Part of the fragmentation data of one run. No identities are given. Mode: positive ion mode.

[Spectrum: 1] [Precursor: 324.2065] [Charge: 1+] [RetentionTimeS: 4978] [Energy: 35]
idx	mz	INTENSITY
1	212.0488	2
2	268.1712	100

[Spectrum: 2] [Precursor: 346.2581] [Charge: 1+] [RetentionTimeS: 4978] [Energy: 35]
idx	mz	INTENSITY
1	113.0664	4
2	125.0498	5
3	133.0344	6
4	135.0247	7
5	138.9082	4
6	140.9229	11
7	149.0113	7
8	151.0114	8
9	153.1064	19
10	156.9231	19
11	159.2087	10
12	161.0251	4
13	166.8047	9
14	171.0068	6
15	191.0132	4
16	196.9813	16
17	211.1271	4
18	223.2037	4
19	233.2121	24
20	239.0928	18
21	247.2369	4
22	251.2400	10
23	253.1204	18
24	254.8186	12
25	261.2735	21
26	268.9413	7
27	275.1252	29
28	282.8075	5
29	295.2749	8
30	297.2559	11
31	310.0755	44
32	311.0202	9
33	315.0277	33
34	327.3276	6
35	328.2144	100
36	329.2692	73

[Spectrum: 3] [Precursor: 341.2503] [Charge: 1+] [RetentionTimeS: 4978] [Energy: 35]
idx	mz	INTENSITY
1	259.2259	4
2	307.2848	8
3	325.2702	100

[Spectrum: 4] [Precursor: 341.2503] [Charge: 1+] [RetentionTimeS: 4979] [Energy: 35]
idx	mz	INTENSITY
1	161.1631	3
2	173.1066	2
3	218.0089	2
4	248.1834	2
5	275.1211	3
6	293.3143	5
7	297.2284	2
8	324.3807	100

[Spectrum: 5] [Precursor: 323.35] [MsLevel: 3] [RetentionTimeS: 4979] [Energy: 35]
idx	mz	INTENSITY
1	106.9230	4
2	109.0857	8
3	119.1263	5
4	120.6892	4
5	128.8459	5
6	130.9094	5
7	133.3201	6
8	135.0990	17
9	136.9535	6
10	139.1966	5
11	144.9174	9
12	149.1005	11
13	152.9394	6
14	156.9655	11
15	162.9601	6
16	169.0714	7
17	183.1009	20
18	185.0181	6
19	187.2216	8
20	189.0652	8
21	197.1758	7
22	203.1492	4
23	205.2339	6
24	221.2112	5
25	227.1044	5
26	245.2825	34
27	247.2185	44
28	252.8731	5
29	267.1076	19
30	277.3612	4
31	279.3373	12
32	281.3365	7
33	287.2940	11
34	295.3569	7
35	305.2338	100
36	307.4811	6

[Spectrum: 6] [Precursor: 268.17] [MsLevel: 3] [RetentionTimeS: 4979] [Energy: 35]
idx	mz	INTENSITY
1	212.1115	100
2	252.0392	6

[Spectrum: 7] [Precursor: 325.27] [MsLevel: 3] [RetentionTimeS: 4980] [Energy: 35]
idx	mz	INTENSITY
1	109.2889	3
2	128.8846	6
3	130.8427	4
4	145.0011	6
5	149.2952	11
6	157.0116	6
7	169.3184	5
8	177.9879	4
9	196.9843	6
10	207.1537	15
11	211.2440	3
12	223.3337	3
13	229.1235	11
14	247.2717	21
15	249.5447	13
16	289.1539	4
17	307.2812	100
18	309.3865	2

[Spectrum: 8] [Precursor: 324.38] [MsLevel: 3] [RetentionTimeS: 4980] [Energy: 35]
idx	mz	INTENSITY
1	102.9790	25
2	107.1252	17
3	110.0053	7
4	137.7303	7
5	140.1367	5
6	143.1855	10
7	145.0926	5
8	150.1038	15
9	164.2046	31
10	169.1551	9
11	173.2021	6
12	176.2319	13
13	177.2190	7
14	180.8448	9
15	183.2372	5
16	185.8147	21
17	197.1258	7
18	199.1646	12
19	199.9132	8
20	211.4688	19
21	214.4723	20
22	219.8319	16
23	224.4053	12
24	226.3079	9
25	228.4353	9
26	240.8236	17
27	245.6784	52
28	246.3371	10
29	248.4100	39
30	253.3723	13
31	254.1913	15
32	265.0229	7
33	280.1889	6
34	288.5826	27
35	306.2477	100
36	308.3283	10

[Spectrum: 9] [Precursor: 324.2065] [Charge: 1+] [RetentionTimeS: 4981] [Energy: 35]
idx	mz	INTENSITY
1	212.0777	3
2	268.1198	100

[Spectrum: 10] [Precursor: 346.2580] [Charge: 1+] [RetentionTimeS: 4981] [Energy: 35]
idx	mz	INTENSITY
1	119.0713	34
2	154.9192	57
3	163.1060	30
4	173.1613	8
5	193.1817	6
6	197.1379	95
7	200.7867	10
8	209.1417	40
9	210.9137	10
10	219.0435	14
11	227.2531	19
12	231.1629	13
13	235.2003	38
14	241.1356	17
15	251.0338	12
16	253.2671	89
17	268.9247	13
18	275.1720	8
19	277.2842	27
20	279.2037	49
21	286.1175	28
22	293.2699	80
23	297.2049	13
24	300.3104	12
25	311.2686	8
26	315.1581	44
27	326.7463	7
28	328.0023	31
29	328.7172	100
30	329.3500	22

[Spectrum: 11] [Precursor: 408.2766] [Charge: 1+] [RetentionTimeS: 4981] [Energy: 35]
idx	mz	INTENSITY
1	133.0197	11
2	150.9912	20
3	184.9811	14
4	219.2661	9
5	221.1889	22
6	236.9194	6
7	247.2000	34
8	281.3414	8
9	301.3472	8
10	319.2638	10
11	323.0749	15
12	341.7125	60
13	345.1331	24
14	355.4061	24
15	373.1683	27
16	389.8713	100
17	390.7292	15

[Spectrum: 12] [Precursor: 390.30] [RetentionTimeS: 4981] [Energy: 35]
idx	mz	INTENSITY
1	341.2959	100
2	358.7295	3
3	359.3993	2
4	372.3247	3

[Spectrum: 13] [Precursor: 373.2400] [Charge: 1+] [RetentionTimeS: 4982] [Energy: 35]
idx	mz	INTENSITY
1	120.8494	4
2	147.1488	3
3	157.1668	4
4	163.2085	2
5	171.0019	3
6	172.8234	4
7	174.9060	9
8	201.2159	3
9	207.8846	3
10	212.9281	4
11	225.1226	4
12	232.8795	2
13	249.2154	3
14	265.2205	25
15	279.3005	55
16	281.1871	27
17	299.3346	5
18	313.3367	5
19	320.3874	8
20	327.6667	3
21	328.9832	5
22	337.3788	12
23	339.2054	9
24	341.9981	5
25	355.2620	100
26	356.3210	3
27	359.8437	7

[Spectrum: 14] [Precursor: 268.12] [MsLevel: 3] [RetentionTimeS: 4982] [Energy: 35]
idx	mz	INTENSITY
1	212.0478	100
2	252.2103	4

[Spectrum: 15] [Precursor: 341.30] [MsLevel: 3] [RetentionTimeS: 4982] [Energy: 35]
idx	mz	INTENSITY
1	134.8296	3
2	147.1842	2
3	161.1010	5
4	175.1643	2
5	185.1227	3
6	247.1965	2
7	252.9110	2
8	271.4875	4
9	323.3282	100

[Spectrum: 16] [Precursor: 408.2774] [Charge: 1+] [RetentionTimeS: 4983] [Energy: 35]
idx	mz	INTENSITY
1	143.0319	53
2	169.1670	16
3	217.2615	20
4	227.2643	54
5	235.1225	53
6	239.2522	45
7	257.1915	40
8	259.1501	40
9	281.3349	18
10	285.2587	27
11	307.9376	19
12	343.1589	100
13	365.0934	23
14	372.6718	29
15	390.0406	43
16	391.2796	55
17	399.9709	23

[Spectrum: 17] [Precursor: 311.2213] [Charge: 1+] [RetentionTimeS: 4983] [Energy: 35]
idx	mz	INTENSITY
1	253.1927	5
2	275.2853	10
3	283.2369	3
4	293.1934	100

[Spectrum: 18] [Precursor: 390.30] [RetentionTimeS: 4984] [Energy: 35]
idx	mz	INTENSITY
1	341.2626	100
2	355.2198	2
3	359.1162	5

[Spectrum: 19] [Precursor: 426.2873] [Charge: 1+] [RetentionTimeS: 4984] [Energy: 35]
idx	mz	INTENSITY
1	147.0161	37
2	209.1233	55
3	264.9791	16
4	270.2998	81
5	271.1423	47
6	281.0151	31
7	298.1651	12
8	390.4404	100
9	407.7117	24
10	408.6712	44

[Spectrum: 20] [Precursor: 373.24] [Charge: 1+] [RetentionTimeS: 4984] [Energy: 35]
idx	mz	INTENSITY
1	173.1347	4
2	175.1141	13
3	183.0881	22
4	211.0569	3
5	213.2455	3
6	218.0396	3
7	238.8828	4
8	251.2227	3
9	259.2455	3
10	265.1980	43
11	268.8220	5
12	273.3400	7
13	279.2206	48
14	281.2922	43
15	313.2982	9
16	321.6827	9
17	324.6580	3
18	327.3030	8
19	337.1230	26
20	339.3840	7
21	355.2585	100
22	356.3624	2
23	357.0955	7

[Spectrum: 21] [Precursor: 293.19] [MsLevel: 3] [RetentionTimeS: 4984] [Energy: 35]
idx	mz	INTENSITY
1	91.0036	6
2	97.0899	7
3	109.1422	4
4	111.0738	9
5	122.6647	7
6	125.1303	10
7	141.0373	7
8	151.0265	3
9	153.3915	3
10	165.1692	4
11	171.1570	5
12	187.2473	10
13	193.1080	12
14	195.3722	11
15	197.0045	40
16	207.1830	8
17	209.0806	14
18	211.0795	15
19	217.3726	9
20	220.7927	6
21	229.2106	15
22	233.2261	52
23	235.1773	51
24	239.3710	12
25	247.0946	17
26	251.2138	18
27	257.2354	7
28	265.2643	7
29	275.2246	100

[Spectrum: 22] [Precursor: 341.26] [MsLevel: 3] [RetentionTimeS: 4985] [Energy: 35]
idx	mz	INTENSITY
1	135.1091	3
2	146.9839	5
3	149.1436	2
4	175.0392	4
5	203.1776	3
6	285.4122	3
7	323.3184	100

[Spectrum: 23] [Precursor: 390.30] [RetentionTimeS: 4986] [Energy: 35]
idx	mz	INTENSITY
1	341.3341	100
2	358.9081	3

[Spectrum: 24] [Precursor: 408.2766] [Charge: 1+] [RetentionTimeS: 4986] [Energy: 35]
idx	mz	INTENSITY
1	156.9950	5
2	189.0762	11
3	193.1791	6
4	199.0886	5
5	243.0366	8
6	248.1257	10
7	257.0250	3
8	259.2098	11
9	265.2075	8
10	278.8637	6
11	281.0976	33
12	282.6942	11
13	298.9452	7
14	323.2430	24
15	330.2875	21
16	333.8412	6
17	341.1855	20
18	355.3528	20
19	357.1603	14
20	359.4340	26
21	363.3335	8
22	376.3736	10
23	390.4437	100
24	391.0490	18

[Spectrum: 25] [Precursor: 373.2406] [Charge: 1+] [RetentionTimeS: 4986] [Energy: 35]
idx	mz	INTENSITY
1	127.0169	4
2	133.0351	2
3	143.0300	21
4	187.0482	2
5	199.0672	12
6	206.8565	3
7	211.0894	4
8	215.2234	10
9	229.1096	9
10	243.2829	7
11	265.0893	29
12	269.1429	5
13	273.2131	14
14	279.2513	54
15	280.9146	33
16	296.0194	11
17	317.0242	8
18	327.1979	33
19	329.1227	4
20	337.3903	47
21	353.2948	9
22	354.3374	4
23	355.3052	100
24	356.3570	21

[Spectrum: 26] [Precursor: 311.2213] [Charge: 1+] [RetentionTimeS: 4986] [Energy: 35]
idx	mz	INTENSITY
1	112.9673	3
2	120.9938	2
3	124.9537	3
4	145.8625	3
5	151.0902	2
6	168.9912	3
7	181.1055	4
8	185.1402	4
9	194.9996	3
10	196.9861	2
11	209.0389	4
12	211.1891	3
13	239.2876	3
14	240.9635	3
15	275.2354	17
16	293.1811	100

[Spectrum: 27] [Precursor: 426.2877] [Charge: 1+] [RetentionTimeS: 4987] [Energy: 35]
idx	mz	INTENSITY
1	145.1132	10
2	171.1306	7
3	193.0069	9
4	227.0552	13
5	230.1931	4
6	264.0477	16
7	280.8233	23
8	310.0956	5
9	326.0701	45
10	328.3564	26
11	332.1929	14
12	339.0798	34
13	349.2775	16
14	366.1957	5
15	367.6551	8
16	371.2495	13
17	380.3133	7
18	395.4451	9
19	408.2130	100
20	409.3857	12

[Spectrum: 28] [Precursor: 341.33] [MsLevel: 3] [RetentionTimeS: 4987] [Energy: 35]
idx	mz	INTENSITY
1	120.9478	2
2	147.0366	4
3	189.0157	4
4	203.1556	2
5	217.1292	2
6	247.1696	5
7	299.3835	4
8	305.2140	3
9	323.3287	100

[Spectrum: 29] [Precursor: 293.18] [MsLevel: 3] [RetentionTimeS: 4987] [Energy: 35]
idx	mz	INTENSITY
1	94.8060	5
2	97.0087	2
3	107.1570	7
4	123.0098	7
5	149.0635	3
6	150.9527	4
7	163.0652	9
8	167.2249	3
9	176.9717	4
10	193.2082	15
11	197.3909	17
12	199.3074	3
13	207.1274	8
14	208.0882	4
15	209.1899	18
16	213.1377	5
17	214.9329	3
18	216.7521	3
19	222.3410	4
20	233.3598	6
21	235.1693	37
22	247.2946	8
23	249.4588	9
24	251.2445	22
25	255.4554	3
26	265.0945	9
27	275.3389	100
28	276.1639	3

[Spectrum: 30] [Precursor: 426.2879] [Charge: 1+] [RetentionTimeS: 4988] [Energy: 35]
idx	mz	INTENSITY
1	171.0533	7
2	197.0853	5
3	222.1230	5
4	262.1399	5
5	263.0382	8
6	270.1882	10
7	275.9932	11
8	278.3067	4
9	281.3381	14
10	298.0950	4
11	332.2007	3
12	335.6916	14
13	348.1469	11
14	367.2786	14
15	377.1592	5
16	382.2885	5
17	385.2527	32
18	392.0591	14
19	395.2964	17
20	397.3926	12
21	408.1614	100
22	410.2646	9

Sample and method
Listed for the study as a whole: food metagenome, blank sample
Acquired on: LTQ-FT (Thermo Fisher Scientific)
Sample: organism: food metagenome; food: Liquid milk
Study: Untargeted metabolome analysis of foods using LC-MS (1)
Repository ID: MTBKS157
